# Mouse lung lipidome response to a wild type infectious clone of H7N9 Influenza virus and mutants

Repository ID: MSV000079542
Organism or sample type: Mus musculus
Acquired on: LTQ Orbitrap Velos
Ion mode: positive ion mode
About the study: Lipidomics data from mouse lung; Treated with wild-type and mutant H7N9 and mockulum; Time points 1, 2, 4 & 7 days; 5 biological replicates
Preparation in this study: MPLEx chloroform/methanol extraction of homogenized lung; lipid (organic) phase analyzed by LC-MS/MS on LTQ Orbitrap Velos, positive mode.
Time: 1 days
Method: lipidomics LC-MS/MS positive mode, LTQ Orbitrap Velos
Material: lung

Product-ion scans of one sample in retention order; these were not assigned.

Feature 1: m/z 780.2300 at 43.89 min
-----
(184.0511) 1.000
(185.0438) 0.183
(507.1940) 0.188
(563.5647) 0.558
(639.5913) 0.895
(721.5195) 0.634
(735.6379) 0.245
(744.5649) 0.187
(745.2599) 0.802
(762.6569) 0.332
-----

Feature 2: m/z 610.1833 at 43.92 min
-----
(149.0450) 0.161
(221.0844) 0.280
(239.0950) 0.133
(281.0513) 0.145
(285.0099) 0.320
(299.0621) 0.197
(355.0702) 1.000
(400.9847) 0.117
(415.0365) 0.084
(418.9960) 0.071
-----

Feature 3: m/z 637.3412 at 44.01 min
-----
(229.0209) 0.062
(285.1186) 0.074
(297.0334) 0.131
(337.2090) 0.043
(353.1287) 0.224
(367.1600) 0.096
(375.0892) 0.407
(431.1433) 1.000
(432.0810) 0.079
(581.2530) 0.339
-----

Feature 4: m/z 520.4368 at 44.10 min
-----
(419.3686) 0.106
(439.2370) 0.144
(447.3408) 0.127
(457.3019) 0.183
(462.0938) 0.116
(475.2976) 1.000
(501.5486) 0.142
(502.3687) 0.747
(503.2951) 0.532
(511.8044) 0.110
-----

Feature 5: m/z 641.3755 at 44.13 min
-----
(194.9787) 1.000
(456.4821) 0.052
(517.4873) 0.211
(543.5404) 0.074
(578.6024) 0.051
(581.4032) 0.053
(583.4135) 0.063
(596.4979) 0.084
(623.5663) 0.227
(624.4850) 0.054
-----

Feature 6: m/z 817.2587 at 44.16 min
-----
(95.0853) 0.042
(184.0732) 1.000
(185.0766) 0.082
(195.0004) 0.039
(198.9743) 0.784
(216.9846) 0.080
(439.2194) 0.064
(515.2776) 0.048
(562.2532) 0.059
(601.5177) 0.334
-----

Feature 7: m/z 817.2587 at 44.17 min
-----
(184.0593) 0.048
(198.9452) 0.062
(562.3281) 0.024
(601.5603) 1.000
(602.1620) 0.049
(632.6880) 0.046
(633.6296) 0.410
(645.5771) 0.030
(799.7601) 0.036
(800.6615) 0.053
-----

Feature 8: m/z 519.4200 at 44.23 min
-----
(281.1024) 0.166
(456.3946) 0.246
(460.4878) 0.129
(461.3657) 0.192
(473.4164) 0.135
(474.3210) 0.468
(500.5165) 0.143
(501.4554) 1.000
(502.4338) 0.418
(503.3241) 0.302
-----

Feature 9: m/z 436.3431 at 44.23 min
-----
(95.0849) 0.048
(98.9845) 0.422
(100.1124) 1.000
(149.0235) 0.291
(159.1851) 0.041
(167.0015) 0.061
(210.9496) 0.056
(251.0481) 0.069
(294.1851) 0.050
(404.9294) 0.045
-----

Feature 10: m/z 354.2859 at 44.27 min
-----
(103.0262) 1.000
(175.0367) 0.721
(266.9767) 0.043
(291.1461) 0.010
(309.1533) 0.051
(318.3556) 0.016
(336.4098) 0.091
(337.1876) 0.359
-----

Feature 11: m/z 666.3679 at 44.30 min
-----
(215.1434) 0.034
(223.0511) 0.039
(271.2057) 0.057
(279.1147) 0.089
(335.1770) 0.094
(433.1545) 0.053
(453.1224) 0.083
(509.1850) 0.369
(565.2488) 0.120
(621.3107) 1.000
-----

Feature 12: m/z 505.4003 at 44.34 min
-----
(347.3550) 0.046
(375.2750) 0.053
(386.9426) 0.041
(435.2345) 0.040
(444.0172) 0.041
(459.5617) 0.140
(460.3547) 1.000
(469.4960) 0.050
(487.5169) 0.164
(489.0652) 0.135
-----

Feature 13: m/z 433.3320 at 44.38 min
-----
(85.0881) 0.290
(127.0680) 0.509
(141.0623) 0.606
(148.9419) 0.191
(275.0598) 1.000
(289.1212) 0.824
(293.1482) 0.217
(307.1608) 0.247
(320.8997) 0.389
(322.9103) 0.253
-----

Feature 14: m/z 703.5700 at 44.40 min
-----
(184.0460) 1.000
(185.0389) 0.314
(186.0387) 0.113
(643.5714) 0.010
(644.4794) 0.015
(645.5205) 0.018
(685.6509) 0.152
-----

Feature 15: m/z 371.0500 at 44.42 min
-----
(129.0014) 0.131
(147.0341) 0.109
(195.0211) 0.222
(241.1399) 0.146
(259.1562) 0.514
(295.0231) 0.090
(311.0163) 0.120
(329.0305) 1.000
(353.1979) 0.237
(355.0862) 0.410
-----

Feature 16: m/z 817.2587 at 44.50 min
-----
(125.0000) 0.037
(184.0735) 1.000
(185.0771) 0.110
(193.0372) 0.021
(195.0031) 0.030
(198.9744) 0.351
(216.9838) 0.016
(513.2644) 0.020
(515.2747) 0.015
(535.2461) 0.022
-----

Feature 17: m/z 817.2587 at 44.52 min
-----
(183.9897) 0.481
(198.9469) 0.151
(599.5314) 0.138
(600.6377) 0.176
(631.6873) 0.387
(632.6074) 1.000
(645.6348) 0.125
(757.5778) 0.141
(798.7372) 0.164
(799.7057) 0.272
-----

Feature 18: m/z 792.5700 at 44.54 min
-----
(437.1927) 0.170
(463.2275) 0.049
(575.4915) 0.775
(605.5870) 0.129
(606.6542) 0.217
(607.5955) 1.000
(621.4742) 0.049
(651.5601) 0.177
(729.2338) 0.101
(774.5710) 0.073
-----

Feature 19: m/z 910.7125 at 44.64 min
-----
(282.9989) 0.628
(628.6523) 0.373
(649.6294) 0.295
(650.6564) 1.000
(651.7144) 0.299
(725.7014) 0.433
(823.5765) 0.713
(874.5604) 0.226
(892.4672) 0.694
(893.5094) 0.287
-----

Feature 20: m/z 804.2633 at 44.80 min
-----
(184.1066) 0.728
(280.9838) 0.393
(355.0544) 0.469
(371.1365) 0.509
(429.1313) 0.444
(503.0966) 0.810
(619.6313) 1.000
(663.5664) 0.521
(741.1714) 0.639
(786.7808) 0.491
-----

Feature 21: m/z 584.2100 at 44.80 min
-----
(163.0605) 0.014
(237.0795) 1.000
(238.0801) 0.312
(239.0761) 0.512
(311.0985) 0.046
(312.0987) 0.025
(313.0960) 0.064
-----

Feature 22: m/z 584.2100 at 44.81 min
-----
(237.0129) 0.163
(238.0022) 0.070
(238.9873) 0.122
(311.0592) 0.014
(313.0493) 0.021
(371.0602) 0.016
(372.0870) 0.013
(373.0485) 0.045
(533.4121) 0.015
(535.0914) 1.000
-----

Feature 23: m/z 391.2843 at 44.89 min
-----
(113.0794) 0.338
(148.9645) 0.933
(166.9662) 0.207
(259.8168) 0.018
(261.0089) 0.203
(279.1037) 1.000
(289.0858) 0.017
(331.2262) 0.019
(373.3777) 0.071
(374.3668) 0.015
-----

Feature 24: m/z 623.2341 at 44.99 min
-----
(313.2297) 0.364
(434.2294) 0.344
(511.2520) 0.283
(563.3938) 0.393
(566.3282) 0.325
(567.3811) 1.000
(577.5618) 0.432
(578.4298) 0.381
(604.5444) 0.314
(605.4838) 0.604
-----

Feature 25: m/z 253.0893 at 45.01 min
-----
(111.0809) 0.062
(168.9864) 0.092
(175.0953) 0.059
(193.0846) 0.132
(194.9744) 0.615
(197.1451) 0.061
(207.1293) 0.081
(210.9803) 0.941
(217.1758) 0.171
(235.1740) 1.000
-----

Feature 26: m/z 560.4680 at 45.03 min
-----
(385.2616) 0.096
(461.4192) 1.000
(462.2751) 0.101
(479.2919) 0.176
(497.3047) 0.312
(500.3947) 0.207
(515.4012) 0.222
(525.3935) 0.127
(542.4728) 0.704
(543.4043) 0.263
-----

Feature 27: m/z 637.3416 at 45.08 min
-----
(311.1445) 0.043
(337.2001) 0.043
(353.1681) 0.064
(367.2015) 0.125
(375.0980) 0.395
(385.2092) 0.039
(417.1921) 0.037
(431.1808) 1.000
(432.1872) 0.079
(581.3006) 0.117
-----

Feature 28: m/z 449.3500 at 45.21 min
-----
(99.0698) 0.205
(141.0877) 0.629
(142.0760) 0.502
(143.0999) 0.144
(289.1959) 0.432
(290.2241) 0.939
(291.1477) 1.000
(308.2215) 0.170
(309.1685) 0.261
(431.4501) 0.161
-----

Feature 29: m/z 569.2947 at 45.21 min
-----
(345.0440) 0.014
(401.1075) 0.199
(457.1700) 1.000
(513.2321) 0.130
-----

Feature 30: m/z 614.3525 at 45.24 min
-----
(401.1075) 0.069
(457.1701) 1.000
(513.2322) 0.528
(569.2950) 0.103
-----

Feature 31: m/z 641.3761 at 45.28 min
-----
(194.9726) 1.000
(517.5100) 0.502
(522.1213) 0.091
(560.5454) 0.117
(569.2347) 0.072
(578.5608) 0.124
(581.5125) 0.082
(622.5588) 0.070
(623.4662) 0.409
(624.5343) 0.090
-----

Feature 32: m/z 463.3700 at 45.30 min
-----
(99.1359) 0.383
(141.0501) 0.610
(290.0876) 0.511
(291.0988) 0.530
(304.1499) 0.456
(305.1125) 0.571
(309.1796) 0.415
(351.1413) 0.690
(445.4979) 0.614
(446.1556) 1.000
-----

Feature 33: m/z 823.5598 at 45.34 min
-----
(104.1074) 0.078
(120.9660) 0.039
(124.9995) 0.043
(184.0733) 1.000
(185.0769) 0.117
(206.0568) 0.040
(222.0137) 0.301
(305.9807) 0.764
(341.3062) 0.036
(646.4512) 0.058
-----

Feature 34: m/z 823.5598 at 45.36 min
-----
(184.0016) 0.244
(305.9041) 0.605
(628.8286) 0.271
(638.5908) 0.452
(763.4491) 0.196
(764.6605) 0.287
(787.6395) 0.270
(805.5044) 1.000
(806.6583) 0.311
(823.5594) 0.428
-----

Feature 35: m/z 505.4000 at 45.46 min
-----
(283.0196) 0.081
(429.4252) 0.083
(431.2001) 0.080
(447.3435) 0.109
(460.2576) 1.000
(469.5127) 0.142
(486.7795) 0.092
(487.5364) 0.276
(488.2977) 0.141
(505.3974) 0.458
-----

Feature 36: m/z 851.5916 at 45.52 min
-----
(324.2381) 0.265
(385.2209) 0.179
(496.2582) 0.043
(566.2390) 0.252
(607.5161) 1.000
(666.4166) 0.045
(764.5988) 0.029
(792.6953) 0.033
(806.4232) 0.302
(833.5272) 0.051
-----

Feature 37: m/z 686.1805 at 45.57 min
-----
(149.0452) 0.210
(223.0640) 0.231
(225.0426) 0.195
(281.0520) 0.200
(285.0102) 0.348
(299.0623) 0.338
(341.0184) 0.248
(355.0703) 1.000
(359.0291) 0.317
(361.0269) 0.244
-----

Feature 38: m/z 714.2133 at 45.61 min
-----
(154.8975) 0.260
(265.1621) 0.299
(303.1785) 0.258
(355.0569) 0.315
(371.1297) 0.637
(375.1921) 0.494
(393.1848) 0.673
(577.5058) 1.000
(578.6450) 0.391
(669.3268) 0.548
-----

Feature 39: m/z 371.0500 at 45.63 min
-----
(128.9950) 0.125
(146.9584) 0.101
(194.9653) 0.273
(241.1512) 0.132
(259.0766) 0.436
(294.9225) 0.138
(310.8813) 0.123
(328.9552) 1.000
(353.1004) 0.249
(355.0580) 0.435
-----

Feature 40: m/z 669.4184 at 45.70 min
-----
(431.1120) 0.310
(432.0887) 0.466
(484.4791) 0.310
(504.2086) 0.358
(564.1055) 0.563
(571.5569) 0.727
(611.4603) 0.399
(613.2750) 1.000
(624.3547) 0.617
(651.5074) 0.456
-----

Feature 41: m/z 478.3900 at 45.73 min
-----
(95.0854) 0.580
(97.0649) 0.698
(109.0655) 0.591
(149.0236) 1.000
(154.1582) 0.660
(156.1747) 0.664
(172.1688) 0.709
(176.0038) 0.457
(184.0725) 0.739
(460.3407) 0.870
-----

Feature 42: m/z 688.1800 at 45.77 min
-----
(223.0637) 0.398
(225.0461) 0.257
(281.0514) 0.252
(285.0105) 0.472
(287.0065) 0.312
(299.0617) 0.399
(355.0699) 0.983
(356.0715) 0.522
(357.0681) 1.000
(361.0266) 0.244
-----

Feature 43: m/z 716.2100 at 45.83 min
-----
(155.0104) 0.169
(184.0735) 1.000
(211.0379) 0.084
(216.2370) 0.033
(260.9758) 0.031
(294.1855) 0.036
(376.2395) 0.040
(431.7109) 0.030
(565.3344) 0.030
(704.6317) 0.032
-----

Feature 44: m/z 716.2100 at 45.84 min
-----
(184.0425) 1.000
(353.2822) 0.342
(355.1541) 0.361
(371.1692) 0.433
(373.1024) 0.458
(579.6400) 0.309
(617.4761) 0.207
(671.5315) 0.212
(698.3674) 0.702
(699.5946) 0.275
-----

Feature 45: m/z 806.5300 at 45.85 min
-----
(184.0096) 0.605
(195.0139) 0.247
(533.5001) 0.209
(589.6669) 0.220
(607.5928) 1.000
(621.4585) 0.345
(687.5559) 0.153
(705.5428) 0.234
(719.5258) 0.191
(788.5670) 0.710
-----

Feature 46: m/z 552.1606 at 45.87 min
-----
(221.1765) 0.014
(237.0023) 1.000
(239.1512) 0.051
(470.4631) 0.013
(489.4195) 0.018
(503.0734) 0.230
(507.5001) 0.084
(533.3625) 0.038
(534.8285) 0.272
(535.6216) 0.022
-----

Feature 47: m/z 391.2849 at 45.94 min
-----
(113.0598) 0.350
(148.9622) 0.966
(166.9949) 0.213
(233.1140) 0.018
(260.9511) 0.241
(265.0981) 0.018
(279.0910) 1.000
(279.9811) 0.022
(289.1703) 0.014
(373.3892) 0.061
-----

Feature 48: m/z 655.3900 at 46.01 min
-----
(194.9606) 0.456
(371.3557) 0.119
(579.3479) 0.159
(592.4592) 0.199
(597.2575) 0.162
(598.6094) 0.165
(599.3762) 1.000
(610.4840) 0.101
(637.5656) 0.440
(638.5272) 0.483
-----

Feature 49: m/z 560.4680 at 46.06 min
-----
(451.0792) 0.060
(461.3201) 1.000
(462.3404) 0.059
(479.4109) 0.056
(497.3978) 0.136
(500.4810) 0.153
(515.4130) 0.200
(525.5403) 0.055
(542.5350) 0.432
(543.4934) 0.231
-----

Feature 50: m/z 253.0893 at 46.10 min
-----
(97.1312) 0.039
(137.0554) 0.043
(169.0564) 0.074
(193.1046) 0.166
(195.0023) 0.722
(197.2311) 0.051
(207.2113) 0.081
(211.0041) 0.632
(217.1203) 0.225
(235.1726) 1.000
-----

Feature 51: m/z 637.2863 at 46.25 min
-----
(99.0266) 0.035
(147.1172) 0.025
(184.0735) 0.016
(260.9751) 0.010
(369.1645) 0.014
(393.0924) 0.025
(449.1314) 0.180
(525.1801) 0.083
(581.2431) 0.187
(637.2878) 1.000
-----

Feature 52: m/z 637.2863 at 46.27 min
-----
(369.1710) 0.031
(449.1347) 0.175
(450.0837) 0.027
(525.2267) 0.047
(581.2672) 1.000
(582.2788) 0.033
(591.5618) 0.030
(592.6309) 0.022
(618.5919) 0.030
(619.6190) 0.035
-----

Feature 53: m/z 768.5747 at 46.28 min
-----
(95.0859) 0.044
(97.1015) 0.022
(109.1014) 0.044
(123.1172) 0.029
(184.0735) 0.058
(198.9745) 0.315
(216.9851) 0.027
(239.2374) 0.097
(313.2743) 0.164
(551.5039) 1.000
-----

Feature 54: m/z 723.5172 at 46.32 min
-----
(104.0470) 0.046
(146.9819) 0.126
(150.1789) 0.047
(184.0733) 0.712
(185.0770) 0.172
(186.0776) 0.059
(501.5154) 0.045
(540.4757) 1.000
(648.3116) 0.049
(664.4688) 0.321
-----

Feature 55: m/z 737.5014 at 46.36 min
-----
(118.0500) 0.086
(124.9997) 0.039
(184.0734) 1.000
(185.0771) 0.328
(186.0780) 0.191
(187.0821) 0.028
(252.2338) 0.022
(308.2616) 0.025
(565.5020) 0.077
(737.4977) 0.030
-----

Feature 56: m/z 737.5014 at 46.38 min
-----
(184.0266) 0.207
(184.9759) 0.085
(552.6102) 0.086
(565.5718) 0.262
(595.5082) 0.069
(596.6135) 1.000
(620.4418) 0.086
(677.6699) 0.051
(678.5641) 0.060
(719.5249) 0.209
-----

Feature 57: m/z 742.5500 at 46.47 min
-----
(183.9474) 0.399
(379.3119) 0.095
(601.4845) 0.813
(649.5300) 0.203
(679.4161) 0.130
(683.4785) 0.493
(696.5840) 0.193
(697.4645) 1.000
(724.7454) 0.194
(742.5472) 0.287
-----

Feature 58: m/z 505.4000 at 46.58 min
-----
(281.0673) 0.248
(283.0479) 0.264
(417.1695) 0.203
(445.5305) 0.266
(447.2072) 0.110
(459.3776) 0.197
(460.3134) 0.958
(469.3696) 0.161
(487.4418) 1.000
(489.1310) 0.125
-----

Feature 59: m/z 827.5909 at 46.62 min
-----
(95.0858) 0.038
(102.0552) 1.000
(121.1013) 0.043
(146.9820) 0.055
(184.0734) 0.146
(243.9959) 0.041
(279.2685) 0.101
(324.2899) 0.046
(643.4711) 0.055
(644.4727) 0.091
-----

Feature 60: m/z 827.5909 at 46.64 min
-----
(324.2808) 0.277
(361.2587) 0.139
(441.2075) 0.036
(496.3053) 0.065
(542.3167) 0.326
(583.5484) 1.000
(767.5348) 0.109
(768.5172) 0.129
(782.4905) 0.333
(809.5765) 0.068
-----

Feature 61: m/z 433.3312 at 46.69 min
-----
(98.9844) 1.000
(104.9929) 0.013
(123.1175) 0.015
(149.0234) 0.458
(160.9767) 0.012
(208.9531) 0.106
(210.9500) 0.126
(212.9483) 0.013
(238.9989) 0.022
(244.9989) 0.011
-----

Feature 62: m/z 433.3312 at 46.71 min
-----
(127.0649) 0.543
(141.0757) 0.581
(148.9586) 0.151
(275.1031) 1.000
(289.0387) 0.934
(293.1165) 0.257
(307.0966) 0.211
(320.9071) 0.355
(322.9342) 0.264
(415.3383) 0.178
-----

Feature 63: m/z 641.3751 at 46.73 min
-----
(194.9815) 1.000
(283.3072) 0.075
(560.2701) 0.121
(577.3044) 0.137
(578.3880) 0.218
(583.3351) 0.107
(596.5697) 0.188
(622.9080) 0.205
(623.6910) 0.273
(624.4517) 0.101
-----

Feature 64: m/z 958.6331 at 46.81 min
-----
(651.6276) 0.167
(652.5745) 0.214
(653.5802) 1.000
(654.5208) 0.101
(752.3890) 0.103
(898.6411) 0.153
(922.8638) 0.123
(936.5265) 0.122
(940.7307) 0.402
(941.5955) 0.146
-----

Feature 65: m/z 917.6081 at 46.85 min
-----
(195.0528) 1.000
(469.3381) 0.256
(470.3885) 0.410
(471.3615) 0.195
(564.3629) 0.417
(629.6697) 0.202
(782.9036) 0.195
(799.6823) 0.977
(857.4888) 0.354
(899.7559) 0.457
-----

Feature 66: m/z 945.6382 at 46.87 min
-----
(219.0727) 0.244
(261.2214) 0.130
(279.1604) 0.252
(362.1525) 0.318
(564.4847) 0.068
(579.4562) 0.085
(624.4567) 1.000
(743.4817) 0.057
(799.6238) 0.152
(826.5020) 0.073
-----

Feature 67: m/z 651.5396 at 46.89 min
-----
(157.1643) 0.112
(169.0444) 0.138
(201.1441) 0.118
(211.1235) 0.135
(293.2083) 0.114
(341.3161) 1.000
(367.2965) 0.188
(528.6001) 0.217
(595.4611) 0.106
(633.6429) 0.233
-----

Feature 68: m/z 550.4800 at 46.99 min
-----
(123.0373) 0.094
(125.0542) 0.032
(137.0452) 0.084
(151.0346) 0.054
(165.0826) 0.047
(221.1990) 0.100
(239.1521) 1.000
(270.2407) 0.091
(350.2919) 0.214
(532.5498) 0.044
-----

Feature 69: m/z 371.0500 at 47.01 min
-----
(128.9428) 0.084
(147.0437) 0.066
(194.9497) 0.218
(241.0924) 0.094
(259.1089) 0.320
(294.9606) 0.114
(310.9692) 0.117
(328.9476) 1.000
(353.0084) 0.305
(355.0415) 0.196
-----

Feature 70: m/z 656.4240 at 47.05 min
-----
(443.1772) 0.053
(499.2403) 1.000
(555.3030) 0.677
(611.3651) 0.157
-----

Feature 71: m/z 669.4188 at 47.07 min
-----
(432.1106) 0.233
(544.5370) 0.151
(571.5437) 0.218
(606.5569) 0.215
(609.4388) 0.114
(611.3417) 1.000
(613.3226) 0.496
(624.4096) 0.523
(650.6939) 0.125
(651.5012) 0.394
-----

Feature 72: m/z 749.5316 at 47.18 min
-----
(184.0719) 1.000
(185.0618) 0.181
(364.2950) 0.229
(386.3789) 0.116
(564.6229) 0.207
(577.6249) 0.533
(651.6575) 0.281
(690.6586) 0.438
(691.6157) 0.343
(731.5623) 0.772
-----

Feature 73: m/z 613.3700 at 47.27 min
-----
(388.1184) 0.045
(389.1221) 0.029
(443.1772) 0.058
(444.1812) 0.247
(445.1844) 0.327
(499.2407) 0.053
(500.2440) 0.501
(501.2474) 1.000
(556.3119) 0.014
(557.3104) 0.041
-----

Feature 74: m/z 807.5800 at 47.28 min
-----
(116.9682) 0.084
(124.9999) 0.040
(184.0735) 1.000
(185.0771) 0.188
(186.0780) 0.087
(195.0361) 0.180
(196.0397) 0.055
(286.9612) 0.015
(577.5201) 0.019
-----

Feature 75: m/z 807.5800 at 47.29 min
-----
(184.0040) 1.000
(184.9917) 0.212
(185.9668) 0.119
(194.9473) 0.296
(196.0206) 0.118
(230.9477) 0.200
(525.2006) 0.421
(577.6259) 0.186
(653.5347) 0.174
(789.6744) 0.179
-----

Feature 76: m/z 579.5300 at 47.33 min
-----
(239.2131) 0.380
(240.2099) 0.422
(241.1965) 0.164
(247.2323) 0.142
(248.2242) 0.203
(265.2206) 0.691
(266.2307) 1.000
(267.2506) 0.433
(322.3373) 0.182
(505.5824) 0.195
-----

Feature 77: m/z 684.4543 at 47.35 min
-----
(149.0455) 0.276
(221.0851) 0.252
(225.0438) 0.230
(285.0102) 0.206
(341.0184) 0.399
(355.0700) 0.491
(359.0295) 0.775
(429.0889) 0.177
(499.2406) 1.000
(555.3034) 0.600
-----

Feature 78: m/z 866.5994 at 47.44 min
-----
(258.0431) 0.650
(577.6068) 0.174
(609.5259) 1.000
(622.6183) 0.197
(652.5749) 0.142
(681.6375) 0.979
(765.6334) 0.385
(803.4608) 0.447
(808.6438) 0.213
(848.6199) 0.541
-----

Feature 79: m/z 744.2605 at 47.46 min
-----
(281.0407) 0.072
(297.0313) 0.068
(355.0455) 0.231
(371.1027) 0.261
(429.0862) 1.000
(445.1147) 0.442
(651.1931) 0.074
(667.1328) 0.434
(681.2595) 0.331
(684.5839) 0.125
-----

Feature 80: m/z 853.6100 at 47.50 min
-----
(324.2875) 0.099
(350.3047) 0.132
(361.3539) 0.065
(387.3525) 0.075
(496.3824) 0.032
(542.3617) 0.179
(568.3647) 0.126
(609.5541) 1.000
(808.5519) 0.253
(853.6207) 0.036
-----

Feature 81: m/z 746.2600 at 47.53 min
-----
(183.9604) 0.206
(355.0524) 0.211
(373.0129) 0.174
(429.0354) 0.386
(430.0987) 0.312
(431.0475) 1.000
(447.0799) 0.454
(575.5997) 0.737
(669.1022) 0.648
(683.2435) 0.434
-----

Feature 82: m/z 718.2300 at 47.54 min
-----
(357.2167) 0.190
(371.1052) 0.136
(373.1316) 0.170
(429.0759) 0.283
(430.1400) 0.265
(431.1075) 0.620
(445.2075) 0.147
(447.1485) 0.272
(669.0686) 1.000
(683.1354) 0.671
-----

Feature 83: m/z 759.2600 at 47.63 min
-----
(183.9693) 1.000
(184.9880) 0.122
(281.1053) 0.170
(282.0995) 0.159
(429.0967) 0.083
(430.1087) 0.099
(503.0741) 0.103
(504.1709) 0.279
(699.5824) 0.060
(741.7755) 0.071
-----

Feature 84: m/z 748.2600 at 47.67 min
-----
(184.1136) 0.744
(357.2138) 0.319
(373.1987) 0.292
(431.1189) 1.000
(432.0822) 0.473
(433.1804) 0.635
(447.1962) 0.303
(449.2094) 0.370
(671.0504) 0.789
(685.3137) 0.550
-----

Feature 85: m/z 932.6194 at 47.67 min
-----
(167.7928) 0.039
(286.9908) 1.000
(287.9935) 0.179
(305.0022) 0.054
(341.3044) 0.041
(485.1989) 0.035
(531.8765) 0.033
(578.5153) 0.034
(627.5313) 0.045
(855.4456) 0.033
-----

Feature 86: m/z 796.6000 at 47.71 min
-----
(552.6139) 0.022
(577.5572) 0.163
(578.5919) 0.303
(579.5222) 1.000
(580.1828) 0.036
(624.5226) 0.014
(625.5333) 0.049
(778.4569) 0.013
-----

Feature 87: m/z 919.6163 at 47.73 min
-----
(219.1146) 0.113
(362.1701) 0.085
(564.3690) 0.037
(579.4779) 0.049
(624.5245) 1.000
(625.3265) 0.028
(659.5731) 0.096
(787.5065) 0.033
(799.6425) 0.124
(901.7407) 0.076
-----

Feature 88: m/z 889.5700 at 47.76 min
-----
(341.3267) 0.055
(342.3638) 0.040
(344.4127) 0.041
(627.5979) 0.169
(628.5469) 0.343
(629.5566) 1.000
(630.3956) 0.036
(704.6646) 0.044
(831.7040) 0.067
(871.5994) 0.128
-----

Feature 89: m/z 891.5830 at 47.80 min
-----
(219.1800) 0.305
(577.5953) 0.302
(578.7405) 0.296
(629.5710) 0.325
(630.5942) 0.271
(631.7258) 0.596
(706.6534) 0.337
(833.6450) 0.283
(873.4634) 1.000
(874.7803) 0.264
-----

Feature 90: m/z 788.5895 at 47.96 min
-----
(183.9673) 0.189
(399.2915) 0.025
(603.5402) 1.000
(604.4576) 0.031
(616.6127) 0.050
(647.5872) 0.254
(730.5623) 0.163
(732.5278) 0.021
(770.5935) 0.123
(771.5659) 0.025
-----

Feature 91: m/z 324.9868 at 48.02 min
-----
(183.0839) 0.078
(250.3106) 0.074
(251.2244) 0.092
(259.2468) 0.081
(265.1761) 0.226
(266.1375) 0.075
(279.2575) 0.183
(280.0354) 0.073
(289.2449) 0.257
(307.1967) 1.000
-----

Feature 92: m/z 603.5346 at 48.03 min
-----
(149.0492) 0.041
(247.2023) 0.098
(263.1686) 0.074
(265.2140) 0.468
(267.3243) 0.060
(319.2325) 0.126
(321.3090) 0.108
(529.6159) 0.112
(585.5448) 0.068
(603.5403) 1.000
-----

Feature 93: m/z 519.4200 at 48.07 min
-----
(405.2469) 0.120
(456.3627) 0.130
(461.2858) 0.267
(473.4101) 0.175
(474.3457) 1.000
(483.4474) 0.122
(500.5634) 0.143
(501.4600) 0.833
(502.4414) 0.439
(503.2869) 0.177
-----

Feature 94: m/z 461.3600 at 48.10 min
-----
(99.0684) 0.245
(141.1240) 0.537
(149.0182) 0.176
(155.1459) 0.502
(289.1515) 1.000
(303.1385) 0.779
(307.2405) 0.287
(321.2130) 0.177
(443.3707) 0.097
(445.2275) 0.404
-----

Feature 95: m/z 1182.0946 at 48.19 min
-----
(573.1744) 0.154
(601.0991) 0.681
(603.5566) 0.023
(673.1216) 0.285
(701.0966) 0.787
(768.7960) 0.040
(898.5072) 0.028
(1155.7588) 0.026
(1163.7803) 0.078
(1165.0494) 1.000
-----

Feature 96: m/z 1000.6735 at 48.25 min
-----
(410.4312) 0.554
(635.5967) 0.260
(642.3936) 0.406
(826.7455) 0.375
(852.6693) 0.253
(854.4679) 0.291
(907.5535) 0.285
(938.0854) 0.282
(940.7759) 0.720
(982.8260) 1.000
-----

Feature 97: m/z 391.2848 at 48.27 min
-----
(113.0413) 0.342
(148.9344) 0.936
(166.9761) 0.205
(233.1104) 0.019
(261.0190) 0.226
(279.0776) 1.000
(279.8755) 0.022
(346.1773) 0.021
(373.2450) 0.078
(374.2419) 0.016
-----

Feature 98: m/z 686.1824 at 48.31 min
-----
(184.0733) 0.056
(223.0636) 0.161
(225.0432) 0.100
(281.0513) 0.162
(285.0105) 0.291
(299.0618) 0.208
(341.0162) 0.079
(355.0703) 1.000
(359.0293) 0.080
(361.0234) 0.062
-----

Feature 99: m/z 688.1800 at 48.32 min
-----
(355.0378) 0.414
(356.0634) 0.258
(357.0601) 0.468
(371.0661) 0.762
(372.0841) 0.452
(373.0798) 1.000
(374.0730) 0.042
(547.4870) 0.531
(669.6869) 0.040
(670.9067) 0.095
-----

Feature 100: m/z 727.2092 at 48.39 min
-----
(543.4286) 0.122
(544.6359) 0.217
(607.6300) 0.109
(629.6041) 0.398
(667.4606) 1.000
(668.5420) 0.830
(669.5344) 0.089
(681.5337) 0.126
(682.5292) 0.465
(709.6201) 0.144
-----
